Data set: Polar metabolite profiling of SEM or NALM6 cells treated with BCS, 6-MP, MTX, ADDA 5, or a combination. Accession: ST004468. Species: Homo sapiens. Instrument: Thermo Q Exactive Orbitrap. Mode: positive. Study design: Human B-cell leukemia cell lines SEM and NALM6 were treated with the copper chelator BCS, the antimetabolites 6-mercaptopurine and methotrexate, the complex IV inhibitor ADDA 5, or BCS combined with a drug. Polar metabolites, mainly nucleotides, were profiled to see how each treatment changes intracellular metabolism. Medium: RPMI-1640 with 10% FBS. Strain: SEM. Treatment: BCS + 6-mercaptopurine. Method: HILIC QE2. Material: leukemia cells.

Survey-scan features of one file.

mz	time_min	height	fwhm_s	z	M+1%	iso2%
184.072	4.12	2.0e5	26	-	-	-
227.114	4.12	2.0e5	13	-	-	-
139.123	4.12	1.8e5	78	-	-	-
306.263	4.12	1.6e5	38	-	-	-
171.124	4.12	1.5e5	7	-	-	-
82.065	4.12	1.5e5	7	-	-	-
214.119	4.12	1.3e5	20	-	-	-
158.129	4.12	1.3e5	9	-	-	-
399.250	4.12	1.3e5	12	-	-	-
151.087	4.15	3.5e5	59	-	-	-
205.108	4.15	3.3e5	12	-	-	-
178.098	4.15	3.1e5	16	-	-	-
211.119	4.15	3.1e5	10	-	-	-
259.130	4.15	2.8e5	9	-	-	-
141.102	4.15	2.7e5	25	-	-	-
115.123	4.15	2.5e5	7	-	-	-
167.154	4.15	2.5e5	12	-	-	-
221.103	4.15	2.4e5	12	-	-	-
225.098	4.15	2.3e5	23	-	-	-
190.050	4.15	2.2e5	55	-	-	-
270.090	4.15	2.2e5	12	-	-	-
98.060	4.15	2.1e5	12	-	-	-
103.050	4.15	2.0e5	6	-	-	-
72.044	4.15	2.0e5	14	-	-	-
100.076	4.15	2.0e5	7	-	-	-
125.107	4.15	1.9e5	33	-	-	-
162.066	4.15	1.8e5	20	-	-	-
102.091	4.15	1.7e5	28	-	-	-
132.077	4.15	1.7e5	10	-	-	-
300.064	4.15	1.5e5	14	-	-	-
226.130	4.15	1.5e5	20	-	-	-
125.093	4.15	1.4e5	10	-	-	-
340.114	4.15	1.3e5	22	-	-	-
315.118	4.15	1.3e5	20	-	-	-
203.093	4.15	1.3e5	13	-	-	-
104.090	4.15	1.3e5	12	-	-	-
246.135	4.15	1.3e5	32	-	-	-
198.124	4.15	1.2e5	12	-	-	-
212.103	4.15	1.2e5	13	-	-	-
139.050	4.20	4.1e5	56	-	-	-
